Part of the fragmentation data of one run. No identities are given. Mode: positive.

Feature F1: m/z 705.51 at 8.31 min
95.0864 (1), 107.0866 (1), 419.2285 (1), 420.2315 (1), 705.5125 (100)

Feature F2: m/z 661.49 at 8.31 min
375.2008 (1), 376.2039 (2), 661.4844 (100)

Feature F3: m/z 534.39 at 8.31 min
117.0342 (4), 145.0291 (46), 146.0324 (7), 177.0555 (100), 178.0588 (18)

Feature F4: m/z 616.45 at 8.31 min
331.1739 (4), 332.1789 (1), 616.4504 (100)

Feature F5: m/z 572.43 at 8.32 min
63.8570 (4), 287.1469 (3), 572.4223 (100)

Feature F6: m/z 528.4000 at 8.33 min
63.9314 (2), 243.1206 (3), 528.3960 (100)

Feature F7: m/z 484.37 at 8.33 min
63.8632 (3), 199.0939 (1), 484.3698 (100)

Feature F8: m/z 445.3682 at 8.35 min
57.0707 (44), 69.0706 (83), 71.0862 (52), 81.0705 (78), 83.0861 (41)
93.0703 (35), 95.0860 (100), 97.1017 (36), 105.0704 (35), 107.0860 (52)
109.1016 (65), 119.0859 (45), 121.1015 (46), 123.1172 (38), 133.1015 (48)
135.1171 (37), 145.1013 (63), 147.1170 (64), 159.1171 (66), 161.1328 (54)
241.1959 (33), 381.3519 (73)

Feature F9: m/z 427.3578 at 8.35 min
57.0707 (56), 69.0706 (82), 71.0862 (49), 81.0705 (78), 83.0861 (46)
93.0705 (37), 95.0861 (100), 97.1017 (44), 107.0860 (63), 109.1016 (73)
121.1016 (46), 123.1171 (44), 133.1014 (44), 145.1014 (64), 147.1171 (75)
159.1171 (68), 161.1327 (47), 165.0912 (51), 173.1329 (34), 199.1483 (35)
241.1950 (38), 381.3523 (58)

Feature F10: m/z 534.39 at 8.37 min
81.0705 (2), 117.0338 (4), 145.0286 (42), 146.0319 (5), 177.0548 (100)
178.0582 (17)

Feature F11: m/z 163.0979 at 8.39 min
54.0346 (72), 56.0501 (3), 68.0501 (3), 72.9376 (2), 81.0453 (64)
82.0530 (3), 95.0608 (11), 97.0765 (6), 107.0607 (3), 107.0859 (7)
110.0717 (4), 113.9638 (9), 120.0557 (5), 121.0640 (8), 121.0762 (7)
121.1010 (4), 122.0715 (96), 123.0800 (8), 136.0870 (37), 140.0820 (5)
146.0710 (3), 163.0979 (100)

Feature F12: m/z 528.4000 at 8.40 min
63.9320 (4), 83.0862 (1), 89.0603 (2), 243.1204 (3), 528.3954 (100)

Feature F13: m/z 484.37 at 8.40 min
57.0706 (1), 71.0862 (1), 81.0704 (2), 89.0602 (3), 93.0703 (1)
95.0859 (2), 484.3692 (100)

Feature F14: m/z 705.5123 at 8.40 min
81.0704 (1), 85.0765 (1), 93.0703 (1), 95.0859 (1), 107.0859 (1)
109.1016 (1), 119.0858 (1), 705.5113 (100)

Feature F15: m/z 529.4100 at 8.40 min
69.0705 (1), 71.0863 (1), 89.0601 (1), 93.0705 (1), 95.0860 (1)
153.1277 (2), 529.4065 (100)

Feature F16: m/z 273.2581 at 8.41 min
69.0706 (25), 81.0705 (18), 83.0862 (8), 93.0704 (8), 95.0861 (23)
107.0860 (23), 109.1016 (22), 121.1015 (18), 123.1172 (10), 135.1170 (14)
147.1171 (8), 149.1327 (33), 161.1328 (9), 163.1483 (100), 164.1516 (6)
175.1480 (7), 177.1640 (10), 189.1640 (6), 191.1797 (13), 203.1796 (9)
217.1955 (9), 273.2578 (12)

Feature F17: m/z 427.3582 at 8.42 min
57.0708 (42), 69.0707 (79), 71.0863 (52), 81.0706 (64), 83.0863 (45)
93.0706 (35), 95.0862 (100), 97.1018 (32), 107.0861 (47), 109.1018 (55)
121.1017 (38), 123.1174 (48), 133.1017 (36), 135.1172 (41), 145.1017 (63)
147.1173 (95), 159.1172 (64), 161.1329 (43), 173.1330 (35), 199.1487 (34)
241.1954 (44), 381.3525 (78)

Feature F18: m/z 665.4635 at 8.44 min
63.9762 (15), 81.0709 (4), 95.0866 (6), 107.0866 (2), 137.0582 (9)
161.1337 (2), 193.1210 (18), 211.1317 (58), 307.1897 (100), 308.1933 (9)
311.2959 (2), 353.2316 (4), 381.2162 (2), 381.2635 (57), 382.2659 (5)
409.2574 (5), 477.3212 (14), 495.3319 (44), 496.3351 (5)

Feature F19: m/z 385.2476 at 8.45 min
57.0708 (4), 71.0864 (4), 102.0129 (39), 118.9740 (7), 160.9958 (77)
231.0995 (2), 273.1213 (100), 274.1239 (6), 385.2464 (30)

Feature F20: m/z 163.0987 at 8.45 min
54.0350 (93), 68.0506 (4), 81.0458 (74), 82.0537 (4), 93.0712 (3)
95.0615 (11), 95.0866 (3), 97.0771 (5), 98.0724 (2), 107.0866 (8)
110.0725 (4), 113.9649 (6), 120.0564 (5), 121.0645 (11), 121.0773 (6)
121.1023 (5), 122.0724 (100), 123.0799 (6), 136.0879 (40), 140.0829 (6)
146.0722 (4), 163.0990 (99)

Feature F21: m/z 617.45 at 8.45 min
63.9576 (4), 69.0710 (2), 81.0710 (2), 83.0865 (2), 95.0864 (3)
145.0294 (27), 177.0559 (100), 178.0595 (4)

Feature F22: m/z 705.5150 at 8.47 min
69.0707 (1), 81.0706 (2), 85.0767 (2), 89.0605 (1), 93.0704 (1)
95.0862 (1), 107.0861 (1), 109.1017 (1), 705.5120 (100)

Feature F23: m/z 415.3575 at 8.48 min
57.0706 (40), 69.0705 (36), 71.0863 (43), 81.0705 (95), 83.0862 (45)
93.0704 (27), 95.0860 (100), 97.1017 (48), 107.0859 (37), 109.1016 (48)
121.1016 (35), 123.1167 (31), 133.1011 (25), 135.1170 (31), 145.1015 (29)
147.1170 (33), 151.0753 (22), 157.1014 (23), 159.1174 (38), 175.1115 (61)
397.3454 (46), 415.3601 (50)

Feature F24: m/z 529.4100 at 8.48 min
69.0705 (1), 81.0706 (1), 83.0860 (1), 89.0605 (1), 95.0860 (1)
107.0859 (1), 135.1167 (1), 153.1277 (1), 529.4065 (100)

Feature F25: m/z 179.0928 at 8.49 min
56.0138 (28), 56.0501 (2), 68.0501 (6), 70.0656 (3), 95.0608 (29)
96.0561 (4), 97.0400 (18), 97.0763 (4), 109.0764 (2), 110.0717 (5)
111.0917 (2), 112.0873 (3), 120.0561 (4), 124.0871 (2), 136.0870 (11)
137.0822 (100), 138.0858 (3), 138.1024 (5), 161.0821 (6), 162.1028 (4)
179.0932 (17)

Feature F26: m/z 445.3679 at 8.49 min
55.0550 (29), 57.0707 (63), 69.0706 (69), 71.0862 (46), 81.0706 (41)
83.0861 (51), 85.1018 (23), 93.0705 (21), 95.0861 (44), 97.1016 (36)
107.0860 (21), 109.1015 (20), 119.0860 (19), 139.0759 (33), 149.0963 (21)
165.0912 (100), 171.1169 (25), 177.0910 (26), 185.1326 (24), 189.1275 (22)
202.0990 (25), 203.1067 (37)

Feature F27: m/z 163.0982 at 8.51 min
54.0346 (85), 68.0502 (3), 81.0453 (71), 82.0532 (3), 83.0611 (2)
93.0705 (2), 95.0608 (12), 97.0764 (6), 107.0607 (2), 107.0860 (5)
108.0559 (2), 110.0715 (3), 113.9641 (4), 120.0559 (4), 121.0640 (9)
121.0764 (7), 122.0716 (100), 123.0804 (6), 136.0871 (45), 140.0820 (6)
146.0711 (4), 163.0979 (100)

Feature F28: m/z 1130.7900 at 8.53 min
1129.7831 (83), 1130.7853 (100)

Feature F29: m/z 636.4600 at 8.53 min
117.0343 (3), 145.0291 (38), 146.0323 (5), 177.0554 (100), 178.0587 (16)
311.2955 (2)

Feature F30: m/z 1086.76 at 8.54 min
1085.7551 (89), 1086.7579 (100)

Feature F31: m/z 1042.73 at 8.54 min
1041.7289 (90), 1042.7314 (100)

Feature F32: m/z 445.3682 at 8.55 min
55.0550 (29), 57.0707 (54), 69.0706 (56), 71.0862 (36), 81.0705 (29)
83.0861 (49), 85.1018 (19), 95.0861 (27), 97.1017 (30), 109.1016 (18)
139.0754 (29), 149.0962 (23), 165.0911 (100), 171.1169 (21), 177.0913 (27)
189.1272 (31), 191.1067 (22), 202.0994 (26), 203.1068 (34), 203.1434 (26)
217.1224 (41), 231.1385 (35)

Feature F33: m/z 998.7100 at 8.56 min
997.7021 (94), 998.7057 (100)

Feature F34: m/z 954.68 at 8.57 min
953.6757 (99), 954.6788 (100)

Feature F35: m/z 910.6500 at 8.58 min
909.6497 (87), 910.6528 (100)

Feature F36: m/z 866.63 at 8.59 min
865.6224 (87), 866.6260 (100)

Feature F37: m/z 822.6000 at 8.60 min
821.5970 (99), 822.6005 (100)

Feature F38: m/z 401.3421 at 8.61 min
69.0706 (15), 81.0705 (27), 83.0862 (12), 93.0705 (13), 95.0861 (48)
97.1017 (9), 107.0859 (23), 109.1016 (36), 121.1015 (29), 123.1173 (18)
133.1017 (8), 135.1170 (48), 137.1328 (14), 147.1170 (7), 149.1328 (42)
163.1117 (7), 163.1484 (100), 177.1277 (18), 177.1639 (10), 191.1794 (9)
195.1384 (18), 283.2632 (15)

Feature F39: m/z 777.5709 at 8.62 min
777.5707 (100)

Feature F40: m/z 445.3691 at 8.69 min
55.0551 (26), 57.0707 (58), 64.0538 (20), 69.0707 (84), 71.0863 (40)
81.0706 (57), 83.0862 (70), 85.1018 (25), 93.0705 (24), 95.0861 (51)
97.1018 (51), 107.0862 (27), 109.1017 (29), 111.1173 (24), 121.1015 (22)
137.0600 (23), 139.0757 (100), 149.1328 (25), 151.0756 (18), 165.0550 (21)
165.0916 (46), 203.1071 (18)

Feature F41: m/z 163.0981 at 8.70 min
54.0347 (84), 56.0503 (3), 68.0502 (3), 80.0376 (3), 81.0454 (69)
82.0533 (4), 83.0611 (3), 95.0610 (11), 97.0767 (5), 107.0608 (2)
107.0859 (4), 110.0718 (3), 113.9641 (5), 120.0563 (4), 121.0638 (8)
121.0763 (6), 122.0717 (93), 123.0802 (8), 136.0872 (43), 140.0822 (5)
146.0716 (6), 163.0981 (100)

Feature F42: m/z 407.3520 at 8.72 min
55.0550 (11), 57.0706 (24), 69.0705 (30), 71.0862 (19), 81.0704 (23)
83.0860 (24), 85.1017 (7), 95.0859 (31), 97.1016 (17), 99.0445 (100)
107.0859 (9), 109.1014 (16), 111.1172 (8), 123.1173 (8), 125.0599 (93)
133.1011 (9), 137.0599 (7), 141.0545 (7), 147.1166 (7), 175.1117 (9)
193.1220 (8), 389.3412 (9)

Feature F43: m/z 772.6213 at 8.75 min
55.0553 (3), 57.0710 (28), 69.0710 (6), 71.0866 (30), 73.0658 (10)
81.0708 (3), 83.0867 (5), 85.0769 (2), 85.1023 (20), 87.0452 (10)
89.0608 (100), 97.1022 (5), 111.1178 (3), 117.0920 (4), 133.0869 (23)
177.1132 (3)

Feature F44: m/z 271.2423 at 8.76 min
69.0706 (10), 81.0705 (21), 93.0704 (10), 95.0860 (35), 105.0705 (12)
107.0859 (15), 109.1016 (48), 119.0859 (12), 121.1015 (17), 123.1171 (19)
133.1012 (15), 135.1172 (11), 147.1170 (21), 149.1326 (36), 161.1326 (27)
163.1481 (25), 175.1484 (32), 187.1485 (8), 189.1638 (13), 201.1638 (18)
215.1797 (26), 271.2421 (100)

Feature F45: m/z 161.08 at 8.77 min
67.0303 (3), 68.0507 (12), 79.0304 (15), 80.0382 (4), 81.0460 (3)
93.0461 (22), 95.0618 (5), 96.0458 (5), 105.0712 (8), 107.0618 (6)
108.0572 (4), 119.0618 (6), 119.0868 (5), 120.0570 (56), 121.0649 (55)
133.0648 (5), 133.1026 (4), 134.0727 (24), 135.0680 (3), 138.0675 (4)
159.0680 (3), 161.0838 (100)

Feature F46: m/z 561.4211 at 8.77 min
81.0707 (3), 95.0861 (3), 117.0341 (3), 145.0288 (43), 146.0320 (6)
177.0551 (100), 178.0585 (14)

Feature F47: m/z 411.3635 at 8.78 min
57.0708 (40), 69.0707 (61), 71.0863 (44), 81.0706 (71), 83.0862 (33)
93.0706 (33), 95.0862 (100), 105.0706 (33), 107.0862 (40), 109.1018 (55)
119.0861 (30), 121.1019 (27), 123.1173 (34), 133.1016 (35), 145.1013 (41)
147.1172 (49), 157.1017 (68), 159.1174 (59), 173.1331 (35), 175.1120 (74)
393.3527 (40), 411.3629 (31)

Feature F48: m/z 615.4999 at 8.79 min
55.0550 (17), 57.0707 (21), 67.0549 (27), 69.0706 (24), 71.0862 (18)
79.0547 (18), 81.0705 (48), 83.0863 (20), 89.0603 (100), 93.0704 (31)
95.0861 (46), 97.1019 (18), 105.0703 (17), 107.0860 (22), 109.1017 (23)
119.0861 (22), 121.1017 (25), 133.0861 (38), 133.1010 (17), 135.1170 (27)
145.1015 (20), 161.1328 (18)

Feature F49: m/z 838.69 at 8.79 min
67.0548 (1), 85.0768 (1), 553.4069 (3), 554.4111 (2), 838.6913 (100)

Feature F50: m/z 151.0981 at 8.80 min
56.0503 (3), 67.0299 (7), 68.0331 (3), 68.0502 (16), 69.0455 (12)
82.0658 (5), 83.0611 (11), 84.0563 (5), 93.0452 (4), 95.0610 (4)
97.0766 (5), 107.0611 (3), 109.0767 (16), 110.0718 (54), 110.0837 (7)
111.0796 (71), 122.0715 (5), 123.0919 (4), 124.0873 (16), 134.0715 (14)
135.0918 (4), 151.0979 (100)

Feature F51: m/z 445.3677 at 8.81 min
55.0549 (38), 57.0706 (86), 69.0705 (100), 71.0861 (60), 81.0703 (38)
83.0860 (62), 85.1016 (27), 93.0701 (22), 95.0858 (45), 97.1014 (48)
107.0857 (21), 109.0652 (23), 109.1015 (34), 137.0597 (83), 139.0751 (57)
149.0960 (24), 151.0754 (45), 165.0543 (23), 165.0908 (94), 177.0908 (86)
179.0699 (21), 417.3727 (35)

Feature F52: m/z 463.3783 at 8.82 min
57.0706 (45), 69.0705 (41), 71.0862 (35), 81.0704 (18), 83.0860 (34)
85.1017 (18), 89.0602 (14), 95.0860 (17), 97.1016 (25), 109.1015 (13)
111.1171 (13), 125.0598 (21), 137.0598 (31), 139.0753 (45), 151.0756 (19)
165.0546 (23), 167.0703 (17), 177.0910 (100), 179.0701 (19), 193.0864 (14)
403.3563 (17), 445.3670 (29)

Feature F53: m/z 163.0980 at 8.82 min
54.0346 (88), 68.0502 (3), 80.0376 (3), 81.0454 (71), 82.0532 (4)
83.0611 (3), 95.0609 (12), 97.0766 (5), 107.0607 (3), 107.0859 (3)
110.0717 (2), 113.9640 (4), 120.0562 (3), 121.0641 (9), 121.0763 (5)
122.0716 (100), 123.0804 (7), 136.0871 (46), 140.0820 (8), 146.0714 (4)
163.0980 (95)

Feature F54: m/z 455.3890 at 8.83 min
81.0705 (6), 93.0706 (3), 95.0861 (18), 97.1019 (3), 107.0861 (10)
109.1016 (11), 119.0859 (6), 121.1014 (14), 123.1170 (6), 133.1012 (3)
135.1172 (14), 147.1170 (5), 149.1325 (3), 161.1326 (10), 163.1480 (3)
175.1481 (9), 177.1639 (48), 178.1675 (6), 191.1796 (28), 219.1746 (100)
220.1776 (8), 233.1903 (12)

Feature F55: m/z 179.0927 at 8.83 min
56.0138 (42), 68.0500 (6), 83.0608 (3), 95.0607 (24), 96.0557 (4)
97.0400 (26), 97.0764 (5), 110.0716 (8), 111.0921 (3), 112.0868 (5)
120.0557 (5), 121.0764 (3), 122.0713 (3), 136.0868 (11), 137.0821 (100)
137.1071 (4), 138.0665 (2), 138.0864 (2), 138.1023 (7), 161.0813 (4)
162.1024 (5), 179.0930 (19)

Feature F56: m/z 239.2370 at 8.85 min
55.0550 (26), 57.0706 (100), 58.0740 (3), 64.0466 (17), 64.0504 (9)
67.0548 (47), 69.0705 (27), 71.0862 (73), 81.0704 (60), 83.0861 (40)
85.0652 (4), 85.1016 (28), 89.0601 (11), 95.0860 (85), 96.0892 (4)
97.1016 (16), 109.1016 (32), 111.1169 (2), 123.1168 (8), 174.1984 (2)
183.1162 (2)

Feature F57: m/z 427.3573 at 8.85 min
55.0550 (38), 57.0706 (90), 69.0706 (100), 71.0862 (87), 81.0704 (61)
83.0861 (75), 85.1017 (60), 95.0860 (82), 97.1016 (54), 107.0859 (38)
109.1016 (62), 111.1171 (34), 121.0651 (44), 121.1012 (34), 135.1169 (37)
145.1014 (31), 147.0805 (26), 149.1326 (24), 161.0958 (26), 165.0910 (34)
173.0963 (41), 175.1122 (28)

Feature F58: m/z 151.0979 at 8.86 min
56.0502 (4), 67.0297 (8), 68.0329 (4), 68.0501 (14), 69.0453 (12)
81.0453 (4), 82.0656 (5), 83.0609 (8), 84.0561 (6), 95.0860 (5)
97.0765 (5), 107.0608 (4), 109.0765 (16), 110.0716 (54), 110.0833 (7)
111.0795 (65), 122.0713 (5), 123.0917 (4), 124.0872 (17), 134.0714 (13)
135.0914 (3), 151.0977 (100)

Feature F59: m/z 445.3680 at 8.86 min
55.0550 (15), 57.0707 (40), 69.0706 (46), 71.0862 (23), 81.0705 (22)
83.0861 (37), 85.1018 (14), 93.0704 (9), 95.0860 (21), 97.1016 (28)
107.0859 (15), 109.1015 (14), 111.1172 (14), 137.0598 (17), 139.0755 (47)
149.0964 (13), 151.0754 (15), 165.0548 (26), 165.0911 (16), 177.0911 (100)
179.0704 (20), 403.3575 (13)

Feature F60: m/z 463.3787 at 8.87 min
57.0707 (35), 69.0706 (43), 71.0862 (28), 81.0706 (16), 83.0862 (30)
85.1020 (14), 95.0861 (18), 97.1017 (27), 111.1172 (15), 137.0599 (32)
139.0754 (49), 149.0966 (17), 151.0754 (17), 165.0546 (26), 165.0912 (14)
167.0706 (18), 177.0912 (100), 179.0703 (23), 193.0861 (14), 403.3574 (15)
417.3725 (16), 445.3690 (38)

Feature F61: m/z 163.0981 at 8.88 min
54.0346 (91), 63.9612 (7), 68.0502 (3), 80.0376 (3), 81.0453 (70)
82.0532 (5), 83.0608 (3), 95.0608 (12), 97.0765 (4), 107.0604 (3)
107.0859 (4), 110.0717 (2), 113.9639 (7), 120.0562 (3), 121.0640 (9)
121.0761 (6), 122.0715 (100), 123.0791 (6), 136.0870 (51), 140.0822 (6)
146.0714 (5), 163.0979 (99)

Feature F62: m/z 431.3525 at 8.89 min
55.0550 (11), 57.0707 (41), 69.0706 (36), 71.0862 (28), 81.0706 (10)
83.0861 (26), 85.1018 (16), 95.0860 (12), 97.1017 (20), 109.1017 (7)
111.1173 (10), 151.0757 (15), 165.0549 (6), 165.0911 (25), 166.0943 (6)
167.0705 (100), 177.0914 (9), 179.0707 (9), 189.0914 (8), 193.0860 (8)
207.1013 (10), 311.2956 (7)

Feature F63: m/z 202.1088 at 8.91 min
68.0500 (3), 79.0295 (5), 93.0451 (6), 95.0608 (3), 119.0605 (3)
120.0559 (19), 121.0639 (5), 134.0713 (5), 145.1012 (2), 159.1170 (2)
161.0822 (100), 162.0885 (6), 175.0978 (3), 179.0930 (6), 202.1091 (16)

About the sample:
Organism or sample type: Euphorbiaceae
Instrument: Q-Exactive Plus
Preparation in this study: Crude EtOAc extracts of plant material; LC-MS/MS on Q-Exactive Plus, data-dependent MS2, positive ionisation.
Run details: method: Q-Exactive Plus, ddMS2, positive mode; material: plant crude extract; setting: New Caledonia; extract: ethyl acetate
Data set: New Caledonian Euphorbiaceae part2
